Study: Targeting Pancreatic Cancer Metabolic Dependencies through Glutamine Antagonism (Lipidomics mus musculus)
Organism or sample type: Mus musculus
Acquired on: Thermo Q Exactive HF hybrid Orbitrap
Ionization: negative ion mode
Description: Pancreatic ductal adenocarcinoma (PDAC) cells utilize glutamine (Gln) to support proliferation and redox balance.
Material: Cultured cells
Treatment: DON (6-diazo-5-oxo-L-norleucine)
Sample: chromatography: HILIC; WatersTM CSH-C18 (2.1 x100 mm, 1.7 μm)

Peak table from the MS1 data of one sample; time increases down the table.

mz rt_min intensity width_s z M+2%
1465.971 0.15 8.0e4 6 1 -
1565.964 0.15 7.4e4 6 1 -
1365.976 0.15 7.0e4 6 1 -
367.244 1.14 1.1e5 7 1 37
353.049 1.16 6.3e5 5 1 4
357.089 1.16 2.5e5 5 1 -
580.166 1.16 1.1e5 4 - -
354.062 1.16 1.0e5 5 1 -
377.086 1.19 1.3e5 5 - -
479.118 1.19 1.0e5 5 - -
381.110 1.19 9.6e4 4 - -
418.113 1.19 8.4e4 5 - -
430.969 1.25 7.9e4 7 - -
387.026 1.27 2.7e6 6 1 -
373.010 1.27 2.3e6 6 1 -
455.013 1.27 1.8e6 6 1 -
469.029 1.27 1.5e6 6 - -
537.016 1.27 1.1e6 6 - -
358.995 1.27 1.1e6 6 1 -
440.998 1.27 1.1e6 6 1 -
523.001 1.27 9.5e5 6 1 -
551.032 1.27 7.4e5 5 - -
605.004 1.27 6.0e5 6 1 -
619.020 1.27 5.9e5 5 - -
426.982 1.27 5.3e5 7 1 -
508.985 1.27 4.9e5 7 1 -
470.987 1.27 4.8e5 5 1 -
403.000 1.27 4.7e5 6 - -
552.990 1.27 4.5e5 5 - -
485.003 1.27 4.0e5 5 - -
590.988 1.27 3.9e5 6 1 -
687.007 1.27 3.9e5 5 1 -
538.975 1.27 3.8e5 6 1 -
633.035 1.27 3.7e5 5 - -
388.984 1.27 3.6e5 5 - -
701.023 1.27 3.6e5 5 - -
672.992 1.27 3.4e5 6 1 -
567.006 1.27 3.4e5 5 - -
620.978 1.27 3.4e5 6 1 -
456.972 1.27 3.2e5 7 1 7
634.994 1.27 3.1e5 5 1 -
444.084 1.27 2.4e5 6 - -
716.997 1.27 2.2e5 5 - -
403.021 1.27 2.0e5 6 - -
362.081 1.27 1.9e5 6 - -
769.010 1.27 1.9e5 5 1 -
754.995 1.27 1.8e5 6 - -
430.068 1.27 1.8e5 5 - -
376.096 1.27 1.6e5 6 - -
417.037 1.27 1.6e5 6 - -
412.967 1.27 1.3e5 10 1 -
485.024 1.27 1.3e5 6 - -
799.001 1.27 1.2e5 5 - -
836.998 1.27 1.1e5 6 - -
512.071 1.27 1.1e5 5 - -
851.014 1.27 1.1e5 5 - -
471.008 1.27 9.3e4 7 - -
650.968 1.27 9.1e4 5 - -
389.005 1.27 8.4e4 6 - -
800.959 1.27 7.8e4 6 - -
498.056 1.27 6.8e4 5 - -
702.981 1.30 2.4e5 6 1 -
688.966 1.30 2.3e5 6 1 -
576.973 1.30 2.2e5 9 1 -
524.959 1.30 2.1e5 7 1 4
606.963 1.30 2.1e5 7 1 -
494.970 1.30 1.7e5 11 1 -
658.976 1.30 1.6e5 7 1 -
784.985 1.30 1.6e5 6 - -
770.969 1.30 1.4e5 6 1 -
374.968 1.30 1.4e5 6 - -
674.950 1.30 1.3e5 9 1 -
740.980 1.30 1.2e5 7 1 -
852.972 1.30 1.2e5 6 - -
442.956 1.30 1.2e5 9 - -
636.952 1.30 1.1e5 6 - -
866.987 1.30 1.0e5 5 - -
756.953 1.30 1.0e5 7 1 -
838.956 1.30 9.4e4 7 - -
568.964 1.30 8.2e4 6 - -
718.955 1.30 8.2e4 6 - -
554.949 1.30 7.9e4 6 - -
704.940 1.30 7.5e4 7 - -
377.273 1.30 7.4e4 7 - -
786.943 1.30 7.3e4 6 - -
622.936 1.30 7.2e4 7 - -
906.944 1.30 6.9e4 7 - -
934.975 1.30 6.8e4 6 - -
592.947 1.33 1.3e5 9 1 -
644.961 1.33 1.0e5 9 1 -
742.938 1.33 8.2e4 9 1 -
824.941 1.33 7.7e4 7 1 -
510.943 1.35 1.1e5 9 1 -
660.935 1.35 1.0e5 7 - -
578.931 1.35 8.3e4 7 - -
562.957 1.35 7.9e4 9 1 -
810.926 1.35 7.8e4 7 - -
480.954 1.35 7.3e4 9 - -
394.887 1.46 1.9e5 7 1 52
479.284 1.68 1.4e5 9 1 4
379.156 1.70 9.0e4 9 1 4
396.146 1.72 1.5e5 9 1 5
393.172 1.87 1.1e5 21 1 -
410.162 1.89 1.8e5 9 1 4
407.188 1.89 1.5e5 10 1 4
383.143 1.89 7.0e4 10 1 35
422.327 2.05 8.0e6 8 1 4
408.312 2.05 3.7e6 8 1 3
394.296 2.05 1.4e6 8 1 3
377.273 2.05 1.6e5 9 1 5
411.286 2.05 1.0e5 8 1 -
398.283 2.05 9.2e4 8 1 36
384.267 2.05 7.9e4 8 1 39
597.305 2.07 2.3e5 10 1 7
421.203 2.11 8.9e4 10 1 -
509.288 2.15 7.3e4 11 1 -
450.359 2.35 1.6e5 9 1 5
436.343 2.35 7.1e4 9 1 -
353.212 2.37 2.4e5 8 1 3
450.190 2.59 9.1e4 9 3 -
378.242 2.59 6.7e4 30 - -
439.317 2.61 2.4e5 8 1 -
426.314 2.61 1.6e5 8 1 29
450.530 2.61 1.3e5 8 1 -
813.673 2.61 9.0e4 8 1 -
452.338 2.61 7.4e4 8 1 47
450.358 2.64 1.8e7 8 1 4
436.343 2.64 7.3e6 8 1 4
422.327 2.64 3.0e6 8 1 3
377.273 2.64 2.0e5 11 1 -
412.299 2.64 1.7e5 8 1 38
453.333 2.64 1.1e5 8 1 -
466.353 2.64 9.5e4 8 1 -
841.704 2.64 7.7e4 7 1 -
827.688 2.64 6.8e4 7 1 -
380.257 2.66 1.0e5 15 1 -
456.307 2.68 8.5e4 12 1 -
554.346 2.72 1.8e5 8 1 -
599.320 2.72 1.3e5 8 1 7
587.407 2.85 2.1e5 8 1 5
580.363 2.85 1.1e5 9 1 5
540.367 3.14 1.7e5 8 1 6
437.291 3.16 1.5e5 8 1 4
436.284 3.20 1.1e5 8 - -
566.383 3.27 1.4e5 8 1 5
438.300 3.29 2.4e5 8 1 2
464.315 3.45 1.7e5 8 1 -
478.390 3.49 5.5e6 6 1 5
464.374 3.49 1.9e6 6 1 5
450.359 3.49 6.7e5 6 1 5
377.273 3.49 2.0e5 6 1 4
484.339 3.49 1.2e5 6 1 -
454.346 3.49 9.2e4 6 1 28
505.375 3.49 8.0e4 6 1 7
467.349 3.49 8.0e4 6 1 -
440.330 3.49 6.7e4 6 1 33
358.296 3.55 2.0e5 7 1 2
439.307 3.55 9.2e4 8 1 -
582.378 3.64 1.9e5 7 1 5
480.310 3.78 1.2e5 7 1 3
439.307 3.80 1.8e5 7 1 4
395.296 3.95 1.0e5 7 1 -
415.307 3.97 4.1e5 7 1 3
401.291 3.97 9.9e4 7 1 3
391.263 3.97 8.9e4 7 1 36
465.304 4.15 4.0e6 5 1 4
550.282 4.15 2.9e5 6 1 5
547.308 4.15 2.2e5 5 1 5
533.292 4.15 1.3e5 5 1 5
523.263 4.15 9.1e4 5 1 27
464.315 4.17 8.8e4 7 - -
449.349 4.37 1.3e5 5 1 5
475.364 4.48 7.3e4 7 1 3
386.328 4.63 3.2e5 7 1 3
362.283 4.63 9.4e4 7 1 33
372.312 4.63 9.3e4 7 1 -
839.124 4.72 1.4e5 7 1 22
363.252 4.90 1.8e5 7 1 2
366.226 4.90 7.8e4 8 1 -
865.504 5.40 9.0e4 5 1 16
791.488 5.61 1.0e5 7 1 12
477.380 5.74 7.0e4 6 1 6
351.252 6.32 1.4e5 7 1 2
368.242 6.32 1.3e5 7 1 2
365.267 6.35 2.8e5 7 1 2
855.505 7.07 7.9e4 8 1 16
819.520 7.18 3.6e5 8 1 13
881.520 7.26 8.6e4 8 1 15
745.504 7.50 2.2e5 8 1 12
771.520 8.05 8.8e4 12 1 12
857.520 8.09 7.1e4 9 1 17
807.504 8.23 1.4e5 9 1 12
857.520 8.40 4.9e5 8 1 14
833.520 8.47 3.9e5 9 1 13
733.551 8.62 2.6e5 9 1 12
883.535 8.64 8.2e5 9 1 16
965.539 8.64 6.8e4 9 1 16
736.514 8.77 5.5e5 8 1 11
722.499 8.77 9.0e4 8 1 11
719.488 8.77 7.7e4 13 1 9
